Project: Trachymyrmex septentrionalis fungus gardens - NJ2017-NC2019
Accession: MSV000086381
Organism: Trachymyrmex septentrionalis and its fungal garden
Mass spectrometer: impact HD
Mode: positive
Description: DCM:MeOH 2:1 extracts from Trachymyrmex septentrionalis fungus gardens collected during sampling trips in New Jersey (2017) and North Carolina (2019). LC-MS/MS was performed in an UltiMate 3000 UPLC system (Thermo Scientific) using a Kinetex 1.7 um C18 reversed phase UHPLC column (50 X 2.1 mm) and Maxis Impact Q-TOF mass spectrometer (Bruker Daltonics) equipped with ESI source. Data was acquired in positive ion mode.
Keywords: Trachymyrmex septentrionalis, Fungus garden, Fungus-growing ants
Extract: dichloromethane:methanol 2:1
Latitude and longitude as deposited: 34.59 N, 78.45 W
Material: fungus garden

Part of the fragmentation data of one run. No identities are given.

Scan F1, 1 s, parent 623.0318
269.926 | 39
289.931 | 68
290.916 | 39
329.948 | 41
331.944 | 100
351.952 | 79
393.963 | 179
395.960 | 40
413.971 | 136
415.966 | 106
455.983 | 178
457.979 | 58
475.990 | 207
477.985 | 360
540.004 | 939
541.005 | 105
558.015 | 305
623.032 | 999

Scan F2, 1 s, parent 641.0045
540.001 | 141
602.025 | 999

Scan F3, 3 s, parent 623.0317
269.923 | 37
289.932 | 46
290.918 | 47
291.927 | 40
331.945 | 98
351.952 | 79
353.946 | 37
393.964 | 210
395.960 | 39
413.972 | 97
415.967 | 122
455.983 | 168
457.978 | 48
475.990 | 179
477.986 | 342
540.004 | 842
541.009 | 91
558.015 | 268
623.032 | 999

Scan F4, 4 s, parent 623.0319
289.932 | 53
331.945 | 103
351.952 | 71
373.957 | 44
393.965 | 201
413.972 | 114
415.967 | 128
455.984 | 169
457.980 | 53
475.990 | 201
477.986 | 320
540.004 | 910
541.007 | 110
558.015 | 311
623.031 | 999

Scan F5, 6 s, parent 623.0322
269.923 | 45
289.932 | 60
291.927 | 38
331.945 | 115
351.951 | 78
353.948 | 49
393.965 | 180
395.960 | 38
413.970 | 139
415.967 | 121
455.983 | 182
457.979 | 62
475.991 | 205
477.986 | 364
540.005 | 959
541.007 | 109
558.014 | 292
559.020 | 37
623.032 | 999

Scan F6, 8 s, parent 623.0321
289.932 | 62
331.945 | 92
351.951 | 61
393.963 | 188
413.973 | 122
415.966 | 127
455.983 | 163
457.981 | 54
475.990 | 182
477.985 | 346
478.986 | 40
540.004 | 871
541.006 | 93
558.015 | 280
623.032 | 999

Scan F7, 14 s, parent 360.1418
69.000 | 52
81.003 | 48
84.998 | 999
86.002 | 45
87.014 | 41
91.009 | 68
97.000 | 347
98.003 | 26
99.016 | 93
103.011 | 27
109.001 | 233
115.013 | 100
127.014 | 652
128.016 | 23
145.026 | 786
146.030 | 37
158.975 | 36
162.055 | 46
163.039 | 224
205.051 | 43
239.031 | 23
327.103 | 23

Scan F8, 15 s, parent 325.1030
81.002 | 36
84.998 | 596
87.012 | 36
91.009 | 27
96.999 | 159
99.016 | 67
100.995 | 26
103.010 | 29
109.001 | 83
115.011 | 61
118.061 | 37
127.014 | 267
130.025 | 74
145.027 | 204
157.013 | 39
163.038 | 50
172.029 | 50
175.038 | 999
176.041 | 38
192.068 | 61
193.037 | 30
235.051 | 34

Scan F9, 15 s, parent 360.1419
69.000 | 46
81.002 | 83
84.998 | 999
86.002 | 43
87.014 | 41
91.010 | 49
97.000 | 373
98.003 | 25
99.016 | 78
100.995 | 23
103.011 | 28
109.001 | 227
115.013 | 106
118.060 | 35
127.014 | 632
128.016 | 39
145.026 | 694
146.029 | 31
162.055 | 31
163.039 | 179
164.041 | 22
180.067 | 24

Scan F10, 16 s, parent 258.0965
71.040 | 25
86.066 | 263
98.956 | 186
104.079 | 734
105.083 | 30
118.060 | 21
124.014 | 413
124.975 | 999
125.016 | 25
142.986 | 26
157.013 | 23
166.043 | 95
184.054 | 633
185.057 | 37
235.051 | 27
258.097 | 36

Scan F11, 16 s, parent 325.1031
69.000 | 93
81.002 | 63
84.014 | 47
84.998 | 999
91.008 | 57
97.000 | 294
99.015 | 107
100.993 | 55
109.001 | 263
115.013 | 95
118.061 | 75
127.014 | 380
130.026 | 135
145.026 | 348
148.036 | 63
157.012 | 42
163.039 | 50
172.031 | 101
175.038 | 356
192.069 | 110
208.065 | 43
209.016 | 64

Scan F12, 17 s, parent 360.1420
69.001 | 37
72.997 | 22
81.002 | 53
84.998 | 999
86.002 | 37
87.013 | 43
91.010 | 47
97.000 | 329
99.016 | 107
103.010 | 43
109.001 | 180
115.012 | 89
118.060 | 32
127.014 | 565
128.017 | 43
145.027 | 635
146.030 | 28
163.040 | 149
191.006 | 30
209.018 | 35
219.001 | 25
239.029 | 33

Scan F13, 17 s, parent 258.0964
69.000 | 26
70.981 | 24
84.998 | 31
86.029 | 22
86.066 | 300
96.017 | 23
98.956 | 229
104.079 | 718
105.082 | 33
113.998 | 21
116.971 | 24
118.059 | 58
124.014 | 778
124.974 | 999
125.017 | 79
129.041 | 38
140.006 | 21
142.989 | 28
166.040 | 47
184.054 | 558
185.059 | 38
258.096 | 67

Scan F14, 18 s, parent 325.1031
68.998 | 56
81.002 | 72
84.998 | 999
87.013 | 46
97.000 | 316
98.947 | 63
99.016 | 66
100.995 | 63
109.001 | 181
115.011 | 60
118.059 | 94
125.998 | 74
127.014 | 346
128.016 | 57
130.024 | 60
144.043 | 81
145.027 | 226
163.039 | 57
175.038 | 249
191.005 | 53
192.070 | 74
209.015 | 51

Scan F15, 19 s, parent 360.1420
69.001 | 92
81.002 | 40
84.998 | 999
86.001 | 63
87.014 | 49
91.010 | 122
97.000 | 301
99.017 | 105
109.001 | 321
112.022 | 42
115.013 | 118
118.059 | 56
127.014 | 659
145.026 | 685
162.014 | 66
163.040 | 103
184.040 | 76
198.070 | 42
199.077 | 51
201.018 | 82
223.033 | 44
234.999 | 45

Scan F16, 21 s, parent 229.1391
70.032 | 193
82.033 | 28
84.051 | 136
96.053 | 52
96.999 | 32
98.030 | 53
110.032 | 22
112.055 | 20
114.028 | 133
114.065 | 62
124.051 | 64
126.068 | 22
137.082 | 38
138.067 | 27
140.046 | 44
142.063 | 999
143.068 | 59
165.081 | 143
170.059 | 32
183.095 | 55
229.139 | 935

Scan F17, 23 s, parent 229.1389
70.032 | 148
84.050 | 50
96.051 | 101
98.031 | 46
114.029 | 95
114.065 | 72
116.043 | 26
124.051 | 73
126.066 | 33
142.063 | 999
143.067 | 55
152.047 | 20
170.061 | 24
172.078 | 43
229.139 | 881

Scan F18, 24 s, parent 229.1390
70.032 | 175
79.023 | 30
81.039 | 28
96.052 | 63
98.031 | 30
114.029 | 82
114.063 | 52
116.045 | 39
124.049 | 72
142.063 | 999
143.064 | 40
170.059 | 22
229.139 | 878

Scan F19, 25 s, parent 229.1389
70.032 | 197
84.014 | 30
84.050 | 23
91.025 | 21
96.051 | 66
114.029 | 97
124.051 | 44
126.066 | 27
142.063 | 999
143.068 | 39
170.060 | 25
229.139 | 643

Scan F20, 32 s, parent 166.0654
77.007 | 44
79.023 | 39
91.024 | 100
93.040 | 81
95.019 | 23
103.026 | 887
104.029 | 71
105.017 | 20
107.022 | 22
119.048 | 27
120.055 | 999
121.059 | 81

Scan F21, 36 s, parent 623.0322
269.924 | 39
289.932 | 72
290.916 | 40
291.927 | 43
331.944 | 90
351.953 | 79
353.949 | 44
393.964 | 227
413.971 | 138
415.966 | 121
455.984 | 185
457.978 | 56
475.990 | 211
477.986 | 352
540.005 | 921
541.009 | 114
558.015 | 319
623.031 | 999

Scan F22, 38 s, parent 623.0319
269.924 | 40
287.935 | 51
289.931 | 63
329.950 | 43
331.945 | 111
351.952 | 81
353.947 | 45
393.964 | 219
395.960 | 45
413.970 | 144
415.967 | 120
455.982 | 184
457.979 | 50
475.989 | 208
477.985 | 354
540.004 | 921
541.006 | 86
558.015 | 321
623.030 | 999

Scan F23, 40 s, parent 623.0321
269.923 | 55
287.935 | 54
289.932 | 72
290.917 | 44
291.928 | 43
331.945 | 133
351.952 | 82
353.946 | 46
373.956 | 53
393.962 | 235
395.959 | 55
413.970 | 152
415.968 | 140
455.982 | 228
457.979 | 65
475.990 | 206
477.985 | 382
478.987 | 47
540.003 | 996
541.005 | 121
558.014 | 338
623.032 | 999

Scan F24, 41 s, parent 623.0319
289.932 | 60
290.915 | 43
291.928 | 43
329.949 | 39
331.945 | 105
333.942 | 42
351.952 | 92
353.946 | 49
373.955 | 42
393.964 | 214
395.962 | 37
413.971 | 130
415.967 | 143
455.984 | 196
457.979 | 58
475.990 | 239
477.985 | 386
478.985 | 41
540.005 | 955
541.006 | 103
558.016 | 282
623.032 | 999

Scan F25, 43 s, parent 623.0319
269.923 | 41
287.936 | 45
289.932 | 94
290.916 | 54
291.928 | 45
329.950 | 41
331.945 | 126
333.940 | 47
351.952 | 74
353.947 | 55
393.965 | 234
395.960 | 42
413.971 | 146
415.967 | 114
455.982 | 186
457.978 | 53
475.990 | 230
477.985 | 368
540.004 | 988
541.008 | 105
558.016 | 349
623.032 | 999

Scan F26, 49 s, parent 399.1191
262.058 | 30
305.050 | 91
307.064 | 48
335.061 | 166
337.075 | 61
367.091 | 999
368.092 | 197
369.102 | 36
399.118 | 300

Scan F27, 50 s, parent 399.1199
123.057 | 23
140.045 | 42
164.060 | 22
167.013 | 25
224.083 | 22
305.052 | 78
308.070 | 39
335.064 | 155
337.084 | 47
367.092 | 999
368.098 | 212
369.103 | 55
399.120 | 389

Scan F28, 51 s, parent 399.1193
115.934 | 50
121.038 | 28
133.946 | 35
305.048 | 55
307.066 | 36
335.067 | 153
336.070 | 30
337.083 | 61
338.086 | 34
367.093 | 999
368.096 | 157
399.119 | 411

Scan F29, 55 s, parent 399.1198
139.053 | 27
140.044 | 35
305.054 | 91
307.068 | 36
335.065 | 93
337.080 | 29
367.092 | 999
368.097 | 136
369.095 | 35
399.120 | 278

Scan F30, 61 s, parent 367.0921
120.054 | 55
139.051 | 102
152.998 | 57
229.057 | 57
245.058 | 60
307.074 | 58
335.061 | 89
367.094 | 999

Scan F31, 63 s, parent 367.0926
136.037 | 41
307.068 | 109
335.063 | 125
367.092 | 999

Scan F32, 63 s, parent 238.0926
84.998 | 49
103.026 | 123
105.042 | 216
111.051 | 45
116.026 | 72
117.033 | 151
120.055 | 278
121.040 | 64
130.040 | 179
132.056 | 999
133.058 | 51
144.023 | 46
146.003 | 46
166.067 | 72
172.021 | 165
184.953 | 47
192.085 | 250
200.016 | 162

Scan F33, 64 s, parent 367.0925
95.056 | 51
139.052 | 60
305.046 | 83
307.069 | 132
335.064 | 70
367.092 | 999

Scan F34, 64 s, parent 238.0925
91.025 | 50
103.025 | 65
105.042 | 246
115.028 | 60
117.031 | 120
119.046 | 91
120.056 | 325
121.037 | 48
130.041 | 245
132.057 | 999
133.059 | 101
135.056 | 82
144.020 | 44
151.055 | 45
172.020 | 186
192.082 | 88
200.015 | 109
203.920 | 40

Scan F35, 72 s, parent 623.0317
125.967 | 42
269.923 | 42
287.935 | 48
289.931 | 74
291.928 | 44
311.937 | 40
329.949 | 42
331.944 | 122
351.951 | 74
353.946 | 52
393.964 | 224
413.971 | 130
415.967 | 123
455.983 | 180
457.980 | 60
475.989 | 215
477.985 | 365
478.983 | 47
540.004 | 970
541.006 | 106
558.015 | 310
623.031 | 999

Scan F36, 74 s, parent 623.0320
269.924 | 45
287.936 | 47
289.931 | 64
290.916 | 45
291.927 | 44
329.949 | 44
331.945 | 122
351.953 | 91
352.935 | 44
353.947 | 52
373.959 | 46
393.964 | 237
413.972 | 148
415.967 | 145
455.984 | 183
457.978 | 79
475.991 | 219
477.987 | 398
540.005 | 944
541.007 | 125
558.015 | 287
623.032 | 999

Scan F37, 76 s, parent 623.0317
125.966 | 40
287.937 | 45
289.932 | 69
290.915 | 50
329.950 | 38
331.944 | 107
333.938 | 40
351.951 | 82
353.947 | 45
373.957 | 46
393.963 | 211
395.961 | 41
413.970 | 133
415.966 | 156
455.981 | 186
457.979 | 62
475.990 | 207
477.985 | 372
540.004 | 955
541.007 | 103
558.015 | 297
623.031 | 999

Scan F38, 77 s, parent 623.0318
269.924 | 48
289.932 | 73
290.915 | 39
291.929 | 39
331.945 | 116
351.951 | 74
353.947 | 44
373.959 | 39
393.964 | 235
395.959 | 42
413.970 | 152
415.967 | 123
455.983 | 195
457.979 | 63
475.990 | 249
477.985 | 385
478.989 | 41
540.004 | 967
541.007 | 99
558.015 | 327
623.031 | 999

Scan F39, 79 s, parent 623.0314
287.935 | 42
289.932 | 72
290.915 | 39
291.928 | 41
331.944 | 121
351.951 | 97
353.947 | 53
373.958 | 43
393.964 | 216
413.971 | 145
415.966 | 144
455.983 | 190
457.980 | 67
475.990 | 234
477.985 | 380
478.979 | 46
540.004 | 940
541.006 | 100
558.016 | 292
623.033 | 999

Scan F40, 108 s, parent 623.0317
125.966 | 41
269.923 | 47
287.937 | 44
289.931 | 66
290.916 | 42
291.927 | 41
331.944 | 128
351.952 | 90
353.947 | 61
373.959 | 46
393.964 | 247
395.960 | 47
413.971 | 140
415.967 | 138
455.984 | 209
457.979 | 55
475.990 | 238
477.986 | 349
540.004 | 933
541.007 | 105
558.016 | 313
623.032 | 999

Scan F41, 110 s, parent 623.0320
269.922 | 54
274.920 | 38
289.932 | 78
290.915 | 38
291.928 | 38
311.938 | 43
331.944 | 122
351.951 | 84
353.947 | 57
393.963 | 245
395.959 | 40
413.971 | 148
415.967 | 116
455.983 | 205
457.977 | 60
475.990 | 240
477.986 | 408
478.984 | 39
540.004 | 937
541.007 | 99
558.016 | 322
623.032 | 999

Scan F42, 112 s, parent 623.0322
125.966 | 37
287.937 | 41
289.931 | 68
290.915 | 45
291.927 | 43
329.949 | 47
331.945 | 130
351.952 | 108
353.946 | 51
393.964 | 253
395.961 | 41
413.971 | 131
415.967 | 128
455.983 | 194
457.978 | 61
475.991 | 222
477.987 | 385
478.980 | 38
540.004 | 977
541.006 | 95
558.016 | 310
623.031 | 999

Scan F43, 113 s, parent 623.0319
269.923 | 42
287.936 | 43
289.932 | 62
290.916 | 42
331.944 | 112
333.941 | 42
351.952 | 85
353.944 | 44
373.957 | 46
393.964 | 241
395.959 | 40
413.970 | 125
415.966 | 140
455.983 | 183
457.981 | 60
475.990 | 207
477.986 | 367
478.981 | 39
540.004 | 912
541.007 | 112
558.015 | 323
623.032 | 999

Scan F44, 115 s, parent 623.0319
269.925 | 42
289.931 | 65
290.916 | 54
291.927 | 38
331.945 | 117
351.953 | 91
353.947 | 46
373.958 | 39
393.964 | 230
395.960 | 45
413.971 | 136
415.967 | 121
455.983 | 200
457.979 | 62
475.989 | 222
477.985 | 331
478.983 | 39
540.004 | 947
541.008 | 99
558.015 | 315
559.017 | 40
623.032 | 999

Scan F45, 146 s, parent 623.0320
269.924 | 44
289.931 | 69
291.926 | 45
331.944 | 114
351.953 | 88
373.956 | 48
393.964 | 236
395.961 | 50
413.971 | 128
415.966 | 130
455.982 | 205
457.979 | 54
475.990 | 237
477.985 | 347
540.004 | 946
541.007 | 102
558.015 | 288
623.031 | 999

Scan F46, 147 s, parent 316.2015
81.039 | 136
84.050 | 80
86.066 | 49
95.057 | 80
102.064 | 999
103.067 | 54
107.055 | 62
115.011 | 139
123.092 | 476
128.083 | 108
139.015 | 42
166.071 | 54
184.150 | 53
314.177 | 40
316.201 | 237

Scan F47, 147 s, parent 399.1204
115.933 | 96
133.947 | 135
136.053 | 56
140.045 | 62
143.008 | 66
144.078 | 59
397.181 | 87
399.118 | 999

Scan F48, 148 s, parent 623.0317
269.923 | 49
287.935 | 48
289.931 | 57
290.915 | 47
291.927 | 48
329.948 | 46
331.944 | 111
351.952 | 88
353.948 | 41
393.964 | 223
395.961 | 45
413.970 | 155
415.965 | 127
455.983 | 204
457.979 | 66
475.990 | 224
477.985 | 371
478.985 | 46
540.003 | 956
541.005 | 114
558.014 | 313
623.032 | 999

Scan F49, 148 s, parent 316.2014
81.038 | 96
84.049 | 59
87.013 | 56
102.063 | 999
103.065 | 80
115.012 | 91
121.042 | 55
123.092 | 315
125.033 | 62
135.056 | 69
149.036 | 56
155.017 | 63
184.147 | 59
201.108 | 61
240.015 | 59
316.201 | 192

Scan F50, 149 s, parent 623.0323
269.924 | 38
287.936 | 46
289.931 | 56
290.914 | 48
291.927 | 41
331.945 | 115
351.951 | 82
353.946 | 43
373.955 | 40
393.964 | 240
395.961 | 41
413.971 | 155
415.967 | 128
455.984 | 183
457.980 | 60
475.990 | 199
477.986 | 360
540.004 | 962
541.007 | 107
558.014 | 302
623.032 | 999

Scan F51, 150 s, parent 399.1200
86.063 | 52
169.076 | 49
173.076 | 49
174.068 | 51
191.048 | 52
213.104 | 78
227.048 | 56
253.093 | 58
255.038 | 60
279.076 | 77
381.181 | 49
397.177 | 145
399.118 | 999

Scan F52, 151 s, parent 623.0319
125.967 | 44
269.923 | 39
289.933 | 59
290.917 | 37
291.927 | 45
331.945 | 112
333.942 | 40
351.952 | 80
353.947 | 46
373.958 | 40
393.964 | 206
395.961 | 40
413.971 | 133
415.967 | 130
455.984 | 184
457.978 | 64
475.991 | 199
477.985 | 355
540.005 | 967
541.009 | 105
558.015 | 284
623.032 | 999

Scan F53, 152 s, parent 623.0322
269.925 | 51
287.934 | 42
289.931 | 65
290.917 | 43
291.928 | 40
331.944 | 130
351.952 | 86
353.949 | 49
373.958 | 42
393.964 | 220
395.960 | 46
413.972 | 144
415.967 | 137
455.983 | 205
457.978 | 75
475.989 | 228
477.986 | 396
478.982 | 41
540.005 | 999
541.005 | 106
558.015 | 294
623.032 | 980

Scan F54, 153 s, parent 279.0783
92.020 | 204
93.025 | 23
95.032 | 58
108.017 | 526
109.020 | 53
110.033 | 33
122.045 | 88
123.052 | 28
124.061 | 999
125.046 | 26
125.065 | 48
155.989 | 513
156.993 | 20
157.986 | 30
186.014 | 320
204.026 | 611
205.028 | 42
213.096 | 219
279.078 | 141

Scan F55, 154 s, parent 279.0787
65.005 | 24
80.017 | 20
92.020 | 275
93.025 | 24
95.031 | 63
107.032 | 23
108.017 | 622
109.021 | 34
110.033 | 42
122.046 | 85
123.053 | 38
124.062 | 999
125.047 | 30
125.064 | 62
155.989 | 425
156.993 | 29
186.014 | 238
204.026 | 488
205.028 | 36
213.097 | 185
214.100 | 25
279.078 | 96

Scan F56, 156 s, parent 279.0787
65.005 | 33
92.020 | 284
93.026 | 34
95.031 | 37
107.032 | 25
108.017 | 680
109.021 | 33
110.033 | 29
122.046 | 69
123.053 | 34
124.062 | 999
125.047 | 36
125.064 | 70
155.989 | 408
156.993 | 27
186.015 | 225
204.026 | 490
205.029 | 32
206.022 | 24
213.096 | 197
214.099 | 21
279.079 | 134

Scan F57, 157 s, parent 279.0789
65.005 | 36
92.020 | 312
93.025 | 25
95.031 | 68
107.032 | 33
108.017 | 633
109.020 | 38
110.032 | 52
122.046 | 98
123.052 | 35
124.062 | 999
125.047 | 33
125.063 | 70
155.989 | 419
156.992 | 26
186.014 | 281
204.026 | 562
205.029 | 34
206.023 | 22
213.097 | 217
214.100 | 34
279.079 | 114

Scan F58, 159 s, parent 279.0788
86.065 | 30
91.025 | 46
92.020 | 301
95.031 | 67
103.028 | 76
107.034 | 33
108.017 | 590
110.032 | 65
117.044 | 31
120.055 | 547
122.047 | 70
123.054 | 35
124.061 | 999
125.067 | 73
135.058 | 29
155.989 | 472
186.014 | 208
188.009 | 30
196.066 | 40
204.026 | 613
213.097 | 132
279.077 | 116

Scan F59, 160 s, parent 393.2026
102.025 | 30
109.076 | 37
111.017 | 36
120.054 | 217
130.025 | 35
136.035 | 32
149.003 | 59
165.031 | 32
167.085 | 32
177.079 | 30
201.109 | 30
305.107 | 31
391.137 | 37
393.202 | 999

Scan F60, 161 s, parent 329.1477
91.024 | 76
93.040 | 83
121.075 | 45
133.078 | 46
147.053 | 46
151.056 | 78
163.054 | 71
167.082 | 59
171.128 | 180
186.110 | 44
217.104 | 72
231.043 | 45
231.157 | 49
243.023 | 51
299.108 | 43
312.113 | 254
313.118 | 247
314.128 | 113
327.138 | 121
327.168 | 392
329.147 | 999
